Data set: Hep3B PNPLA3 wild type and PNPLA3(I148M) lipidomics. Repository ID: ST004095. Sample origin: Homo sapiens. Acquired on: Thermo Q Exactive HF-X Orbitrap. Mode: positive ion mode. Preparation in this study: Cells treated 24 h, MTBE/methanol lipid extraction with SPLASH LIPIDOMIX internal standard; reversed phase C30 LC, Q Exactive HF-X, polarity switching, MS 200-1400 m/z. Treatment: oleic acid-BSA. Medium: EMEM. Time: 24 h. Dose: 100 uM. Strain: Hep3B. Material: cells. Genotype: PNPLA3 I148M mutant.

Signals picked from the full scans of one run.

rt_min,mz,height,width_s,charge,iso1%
16.96,828.6479,2.5e7,6,1,54
17.05,812.6976,1.2e7,6,-,-
17.10,648.6290,2.9e7,6,1,46
17.10,630.6185,2.5e7,6,1,46
17.10,670.6107,2.0e7,6,1,47
17.10,841.7160,1.6e7,16,1,56
17.13,802.6321,1.3e7,6,1,50
17.30,870.6944,8.8e6,19,1,56
17.33,967.8801,2.8e7,6,1,68
17.36,815.7001,1.1e8,16,1,53
17.40,618.6183,7.9e6,7,1,42
17.40,636.6289,7.6e6,7,1,49
17.47,1266.1310,1.2e7,5,1,88
17.67,676.6601,8.7e6,6,1,50
17.89,650.6443,5.7e7,5,1,46
17.89,632.6339,4.6e7,5,1,47
17.89,672.6263,2.8e7,6,1,46
18.06,830.6634,1.7e7,7,1,53
18.16,812.6550,1.1e7,6,1,63
18.20,890.7802,1.0e7,6,1,78
18.21,864.7648,7.9e6,6,1,63
18.46,966.7545,1.0e7,5,1,72
18.50,882.7330,3.5e7,4,1,67
18.52,890.7800,1.6e7,10,-,-
18.52,840.7074,1.1e7,7,1,62
18.52,864.7646,1.0e7,9,-,-
18.52,940.7962,8.8e6,5,1,75
18.55,764.6759,8.4e6,15,1,53
18.58,918.8115,1.6e7,5,1,77
18.58,892.7942,1.5e7,9,1,63
18.65,916.7389,1.1e7,5,1,68
18.68,942.7547,1.6e7,6,1,69
18.68,891.7825,1.0e7,7,-,-
18.71,1416.9899,1.4e7,10,1,81
18.71,790.6917,1.3e7,20,1,54
18.74,840.7073,1.7e7,6,1,59
18.74,968.7698,9.4e6,5,-,-
18.77,866.7232,3.8e7,7,1,62
18.77,383.3305,1.5e7,5,1,30
18.80,1443.0054,2.5e7,10,1,92
18.83,892.7388,5.8e7,10,1,64
18.83,897.6943,8.4e6,10,1,59
18.86,968.7701,2.7e7,5,1,78
18.88,942.7546,2.1e7,5,1,71
18.89,1469.0212,1.8e7,9,1,91
18.98,816.7071,3.4e7,7,1,56
19.00,842.7229,5.4e7,8,1,64
19.00,847.6776,8.0e6,8,1,56
19.06,771.6466,1.0e7,8,1,53
19.07,766.6915,9.8e7,8,1,56
19.07,740.6757,2.6e7,5,1,50
19.07,521.4562,7.7e6,11,1,32
19.08,792.7069,1.4e8,15,1,57
19.08,944.7696,4.0e7,7,1,73
19.08,994.7850,3.7e7,5,1,74
19.08,918.8111,1.8e7,8,1,61
19.08,797.6620,1.3e7,13,1,57
19.10,918.7541,3.5e7,6,1,61
19.10,968.7698,2.8e7,4,1,66
19.10,892.7956,9.8e6,11,1,60
19.11,906.7540,8.8e6,8,1,64
19.13,1419.0053,1.1e7,11,1,89
19.17,868.7381,1.5e8,8,1,65
19.17,1445.0205,3.4e7,10,1,89
19.17,873.6930,1.1e7,7,1,55
19.19,842.7225,4.6e7,5,1,59
19.20,894.7537,2.0e8,6,1,65
19.20,899.7091,1.2e7,7,1,65
19.25,818.7225,1.7e8,12,1,57
19.25,823.6779,1.2e7,12,1,58
19.26,1471.0361,2.9e7,10,1,86
19.28,880.7169,1.0e8,5,1,67
19.28,863.6906,3.5e7,5,1,67
19.28,907.7259,1.0e7,5,1,72
19.29,970.7851,9.4e7,6,1,73
19.29,918.8112,2.9e7,6,1,68
19.31,944.7696,6.1e7,4,1,64
19.32,996.8006,3.5e7,6,1,79
19.32,892.7956,1.8e7,5,1,63
19.34,849.6936,1.0e7,7,1,52
19.34,856.7386,7.6e6,13,1,59
19.37,844.7382,1.5e8,14,1,55
19.38,894.7540,3.6e8,8,1,64
19.38,780.7069,2.5e7,7,1,56
19.38,899.7097,1.8e7,8,1,57
19.38,686.6270,8.6e6,182,-,-
19.40,868.7383,1.1e8,4,1,62
19.40,806.7227,3.7e7,13,1,54
19.43,920.7696,7.8e8,5,1,66
19.43,925.7246,2.8e7,7,1,63
19.43,575.5028,1.0e7,6,1,39
19.43,941.6990,1.0e7,7,1,72
19.43,976.7941,8.3e6,7,1,73
19.44,702.6217,2.0e7,182,-,-
19.47,832.7382,3.8e7,12,1,59
19.48,946.7852,1.7e8,6,1,70
19.48,882.7540,2.1e7,6,1,61
19.48,951.7406,9.9e6,7,1,61
19.50,996.8006,1.2e7,5,1,75
19.51,858.7538,1.9e7,13,1,64
19.53,972.8005,5.1e7,11,1,75
19.56,1447.0363,2.3e7,10,1,85
19.58,875.7092,1.9e7,6,1,59
19.59,870.7540,4.5e8,6,1,60
19.59,901.7244,1.7e7,7,1,61
19.60,896.7696,5.4e8,6,1,63
19.60,844.7382,1.5e8,5,1,57
19.60,1473.0517,2.0e7,9,1,79
19.63,999.8189,1.2e7,17,1,39
19.63,927.7404,7.9e6,5,1,65
19.66,934.7854,2.8e7,5,1,63
19.66,825.6936,1.7e7,9,1,55
19.68,794.7228,5.5e8,7,1,53
19.68,521.4562,3.6e7,7,1,41
19.68,908.7696,3.1e7,5,1,56
19.68,799.6780,1.1e7,6,1,60
19.69,820.7384,8.8e8,8,1,57
19.69,1597.4284,3.1e7,5,1,97
19.69,495.4403,1.7e7,6,1,40
19.69,1571.4124,1.4e7,5,1,133
19.71,549.4875,4.4e7,9,1,36
19.71,1623.4435,3.3e7,6,1,134
19.72,768.7071,1.1e8,5,1,47
19.72,575.5029,4.3e7,10,1,45
19.72,1649.4595,3.2e7,7,1,106
19.72,523.4724,1.5e7,6,1,48
19.74,846.7541,1.0e9,11,1,59
19.74,547.4718,2.6e7,11,1,43
19.74,851.7095,1.6e7,13,1,62
19.75,1675.4743,2.1e7,10,1,127
19.76,922.7854,6.5e8,5,1,65
19.76,1751.5068,1.4e7,5,1,124
19.76,927.7405,1.0e7,5,1,67
19.78,896.7696,4.5e8,5,1,66
19.78,1725.4923,1.3e7,7,1,109
19.78,601.5187,9.9e6,9,1,39
19.78,901.7254,8.4e6,5,1,55
19.81,872.7696,5.4e8,11,1,58
19.81,870.7539,8.4e7,4,1,60
19.81,1701.4890,1.5e7,9,1,110
19.81,603.5341,1.5e7,6,-,-
19.81,573.4873,1.1e7,9,1,42
19.83,1024.8320,3.9e7,4,1,75
19.83,577.5187,2.0e7,5,1,34
19.83,1728.5077,8.3e6,11,-,-
19.84,998.8166,3.2e7,5,1,74
19.87,910.7853,5.8e7,6,1,59
19.87,884.7696,5.1e7,5,1,53
19.87,877.7248,1.5e7,8,1,52
19.89,914.7777,9.7e6,5,1,59
19.90,936.8007,2.1e7,9,1,73
19.90,903.7407,1.0e7,6,1,65
19.92,972.8007,3.7e7,4,1,68
19.92,1476.0718,1.0e7,13,-,-
19.93,1830.5539,9.3e6,7,-,-
19.95,948.8009,1.5e9,5,1,65
19.95,603.5341,2.0e7,6,1,43
19.95,953.7563,1.9e7,6,1,64
19.95,1879.5692,1.3e7,5,1,139
19.95,649.5180,1.1e7,5,1,52
19.95,1004.8269,7.8e6,5,1,69
19.96,1853.5528,1.6e7,4,1,123
19.96,1803.5362,8.8e6,7,1,130
19.98,922.7853,9.4e8,5,1,65
19.98,808.7382,1.0e8,7,1,53
19.98,577.5186,1.5e7,6,-,-
19.98,927.7413,1.2e7,5,1,76
19.99,834.7540,2.0e8,8,1,60
19.99,860.7697,1.8e8,11,1,57
20.00,896.7697,2.3e8,5,1,67
20.00,782.7227,2.3e7,5,1,54
20.02,974.8166,7.1e7,5,1,76
20.02,1000.8321,5.3e7,6,1,76
20.04,1026.8482,1.8e7,5,1,69
20.04,1475.0674,1.1e7,13,-,-
20.05,886.7855,1.0e8,5,1,67
20.05,820.7384,2.6e7,5,1,62
20.07,701.6188,4.1e7,261,-,-
20.07,685.6238,1.7e7,262,-,-
20.07,681.6501,1.4e7,263,-,-
20.08,955.7712,8.2e6,9,1,56
20.11,929.7564,2.8e7,6,1,69
20.11,980.8261,1.0e7,6,1,73
20.11,945.7304,9.1e6,6,1,71
20.13,924.8012,1.8e9,5,1,66
20.13,1831.5696,4.1e7,5,1,125
20.13,912.8006,1.8e7,8,1,63
20.13,625.5185,1.8e7,5,1,42
20.13,1857.5855,1.6e7,5,1,146
20.13,907.7747,8.8e6,6,1,53
20.14,898.7856,1.0e9,4,1,64
20.14,950.8166,6.6e8,7,1,69
20.14,1805.5543,3.2e7,5,1,130
20.14,903.7410,1.2e7,10,1,69
20.16,976.8315,5.4e7,5,1,80
20.16,1779.5372,1.4e7,4,1,114
20.17,872.7698,1.4e8,4,1,64
20.17,1755.5379,3.4e7,4,1,105
20.17,1729.5230,1.8e7,5,1,135
20.17,1026.8476,1.1e7,5,1,59
20.20,829.7978,2.6e8,5,1,58
20.20,1660.5340,3.1e7,4,1,106
20.20,1686.5530,2.2e7,5,1,152
20.20,828.7905,1.5e7,5,-,-
20.20,570.5463,1.4e7,5,1,41
20.20,853.7255,1.3e7,14,1,60
20.22,848.7698,1.9e9,8,1,60
20.22,549.4873,9.1e7,7,1,43
20.22,603.5341,7.1e7,7,1,45
20.22,875.6881,8.8e6,11,-,-
20.23,874.7854,2.0e9,11,1,62
20.23,1705.5221,1.6e8,7,1,115
20.23,575.5030,1.0e8,8,1,41
20.23,867.2681,8.0e6,4,-,-
20.23,882.4013,7.7e6,7,-,-
20.25,822.7540,6.0e8,7,1,58
20.25,1679.5066,1.3e8,6,1,127
20.25,1731.5376,1.1e8,9,1,114
20.25,1653.4911,6.5e7,6,1,127
20.26,1627.4741,2.8e7,5,1,112
20.26,523.4717,2.2e7,7,1,43
20.28,796.7385,1.5e8,5,1,52
20.28,577.5188,5.4e7,9,1,40
20.28,1601.4600,8.5e6,5,1,97
20.29,1757.5534,4.5e7,7,1,114
20.29,551.5031,1.7e7,7,1,36
20.31,900.8012,1.1e9,11,1,63
20.31,950.8165,1.1e8,5,1,73
20.31,601.5185,4.0e7,6,1,46
20.32,886.7841,9.9e6,6,-,-
20.34,924.8009,1.5e8,5,1,67
20.34,964.8323,1.9e7,6,1,70
20.34,879.7416,1.4e7,14,1,68
20.35,938.8163,4.6e7,6,1,55
20.37,898.7852,3.4e7,5,1,72
20.37,1002.8484,2.0e7,5,1,81
20.37,1028.8616,1.1e7,5,1,72
20.38,926.8167,9.7e8,6,1,67
20.38,627.5343,1.9e7,6,1,46
20.38,931.7718,1.4e7,6,1,68
20.38,1835.5994,1.1e7,5,1,136
20.40,1783.5692,2.0e7,11,1,108
20.40,1809.5851,2.0e7,6,1,108
20.41,810.7541,1.9e7,5,1,50
20.41,905.7566,1.2e7,11,1,63
20.43,912.8010,4.9e7,6,1,67
20.44,976.8323,1.9e8,5,1,75
20.44,1745.5534,1.3e7,10,1,117
20.44,886.7851,1.3e7,5,1,70
20.44,893.7566,1.2e7,5,1,69
20.44,1773.5758,1.0e7,9,-,-
20.44,1054.8793,9.1e6,5,1,74
20.46,888.8012,8.6e8,5,1,63
20.46,589.5186,3.3e7,5,1,44
20.46,1733.5534,3.1e7,5,1,102
20.46,1761.5765,9.6e6,5,1,45
20.47,862.7856,1.0e9,5,1,59
20.47,563.5031,4.3e7,6,1,38
20.47,1707.5377,2.8e7,4,1,129
20.47,867.7409,1.6e7,6,1,57
20.49,1681.5217,1.7e7,5,1,117
20.49,1797.5840,1.6e7,6,1,119
20.50,836.7699,4.1e8,5,1,58
20.50,950.8168,1.7e8,5,1,74
20.50,1771.5688,1.6e7,9,1,112
20.52,537.4877,9.9e6,5,1,42
20.53,810.7541,8.6e7,5,1,53
20.53,914.8167,8.0e7,6,1,64
20.53,924.8010,7.6e7,5,1,64
20.53,686.6269,8.0e6,22,-,-
20.55,1002.8479,3.5e7,5,1,69
20.56,1939.6632,1.5e7,5,1,135
20.58,978.8480,1.4e9,5,1,72
20.58,1005.8623,2.5e7,7,1,73
20.58,983.8034,2.1e7,5,1,70
20.58,679.5657,1.4e7,5,1,44
20.59,952.8324,1.1e9,5,1,66
20.59,1913.6482,1.7e7,5,1,164
20.59,1887.6318,1.5e7,5,1,138
20.61,957.7876,1.9e7,5,1,61
20.62,850.7854,7.7e7,4,1,60
20.62,940.8320,5.3e7,5,1,61
20.62,1004.8619,2.9e7,7,-,-
20.64,927.8199,2.7e8,5,-,-
20.64,1837.6161,1.5e7,5,1,145
20.65,1811.6014,2.9e7,5,1,139
20.65,907.7720,2.5e7,4,1,66
20.65,958.8405,8.7e6,6,1,53
20.67,1787.6005,3.9e8,5,1,131
20.67,894.9346,1.4e7,6,-,-
20.67,910.8021,1.3e7,5,-,-
20.67,895.9254,9.3e6,6,-,-
20.67,911.8182,8.6e6,6,-,-
20.68,902.8168,4.0e9,5,1,63
20.70,603.5342,2.5e8,6,1,45
20.71,1761.5850,3.3e8,5,1,118
20.73,1735.5690,2.3e8,5,1,130
20.73,869.2570,9.3e6,6,-,-
20.74,876.8010,2.3e9,6,1,62
20.74,884.4438,9.5e6,5,-,-
20.74,877.7236,7.6e6,5,-,-
20.76,577.5186,2.2e8,7,1,39
20.76,1709.5538,1.7e8,5,1,116
20.77,850.7854,1.5e9,5,1,59
20.77,1683.5377,1.1e8,4,1,111
20.77,881.7563,9.7e6,11,1,72
20.79,551.5029,1.2e8,5,1,33
20.79,1657.5214,5.6e7,5,1,109
20.79,1631.5074,2.3e7,4,1,111
20.79,855.7418,1.1e7,5,1,60
20.79,575.5027,7.8e6,7,1,36
20.80,824.7697,7.6e8,5,1,56
20.80,978.8480,1.4e7,6,1,70
20.80,629.5500,9.5e6,5,1,51
20.80,829.7240,8.6e6,4,1,58
20.80,549.4876,8.5e6,7,1,30
20.82,928.8320,4.1e8,12,1,71
20.82,1814.6180,1.1e7,6,1,60
20.82,914.8170,9.2e6,7,1,62
20.83,952.8322,3.2e7,5,1,69
20.83,966.8482,1.9e7,5,1,65
20.83,907.7716,1.1e7,5,-,-
20.86,888.8008,8.1e6,5,1,64
20.88,980.8635,6.2e8,5,1,71
20.88,986.8220,8.5e6,5,1,38
20.89,838.7851,4.9e7,5,1,50
20.89,985.8184,8.4e6,5,-,-
20.91,916.8323,5.4e8,5,1,66
20.91,954.8478,4.0e8,8,1,70
20.91,940.8317,2.1e7,8,1,69
20.91,921.7873,1.1e7,4,1,61
20.91,369.3513,9.6e6,5,1,32
20.91,1853.6462,9.3e6,9,1,112
20.92,1004.8634,3.1e7,7,1,78
20.92,617.5497,1.6e7,5,1,46
20.92,1827.6316,9.8e6,8,1,132
20.94,1790.6193,1.6e7,4,1,64
20.94,1801.6162,7.9e6,10,1,126
20.95,890.8167,9.6e8,5,1,63
20.95,1763.5998,2.5e7,4,1,101
20.95,895.7722,2.1e7,5,1,59
20.95,685.6237,2.0e7,23,-,-
20.95,946.8412,8.6e6,5,1,75
20.95,914.8170,8.0e6,4,1,68
20.97,591.5343,3.7e7,5,1,42
20.97,942.8472,2.8e7,11,1,70
20.97,978.8477,2.3e7,6,1,67
20.97,1737.5847,2.0e7,4,1,116
21.00,864.8010,6.3e8,5,1,60
21.00,869.7563,1.8e7,5,1,55
21.00,1711.5689,1.1e7,5,1,123
21.01,1006.8791,3.0e8,5,1,70
21.01,565.5185,1.6e7,6,1,42
21.01,1011.8330,7.9e6,5,1,74
21.03,838.7853,2.0e8,5,1,56
21.03,952.8322,1.4e7,5,1,80
21.03,843.7407,8.6e6,5,1,50
21.04,968.8634,2.7e7,5,1,67
21.06,980.8636,3.6e8,5,1,70
21.06,1032.8944,2.3e7,5,1,82
21.06,985.8188,1.6e7,5,1,54
21.09,986.8720,1.5e7,6,1,64
21.10,935.8034,3.2e7,6,1,71
21.10,1849.6211,7.9e6,4,1,57
21.12,930.8479,2.9e9,6,1,66
21.12,1843.6629,2.1e8,4,1,135
21.12,204.9587,9.5e6,4,-,-
21.13,631.5653,9.1e7,5,1,43
21.13,603.5341,4.8e7,8,1,41
21.15,1817.6471,1.7e8,4,1,135
21.17,904.8322,2.2e9,7,1,65
21.17,1791.6316,1.5e8,4,1,127
21.19,605.5498,8.1e7,6,1,43
21.19,909.7882,1.9e7,6,1,73
21.19,928.8321,1.4e7,4,-,-
21.20,1765.6161,1.0e8,4,1,134
21.22,878.8167,1.8e9,5,1,61
21.22,1739.6005,9.1e7,4,1,125
21.22,577.5185,4.0e7,8,1,42
21.23,883.7719,2.0e7,5,1,67
21.23,934.8424,7.8e6,5,-,-
21.25,579.5343,6.8e7,5,1,41
21.25,1713.5849,5.1e7,5,1,116
21.26,852.8012,9.4e8,5,1,60
21.26,551.5030,3.0e7,5,1,38
21.26,1687.5693,2.5e7,5,1,114
21.28,857.7563,2.0e7,5,1,58
21.29,1008.8948,1.3e8,5,1,76
21.29,666.6186,2.1e7,5,1,64
21.31,369.3513,1.1e8,5,1,30
21.31,1263.1712,1.0e7,5,1,78
21.32,982.8792,1.1e8,8,1,77
21.32,956.8635,7.7e7,18,1,70
21.32,692.6336,1.9e7,4,1,53
21.34,944.8637,1.5e8,5,1,68
21.37,1032.8948,2.6e7,5,1,79
21.38,918.8482,3.0e8,6,1,67
21.38,1006.8793,1.7e7,8,1,79
21.38,718.6487,1.6e7,5,1,49
21.38,923.8034,1.5e7,6,1,62
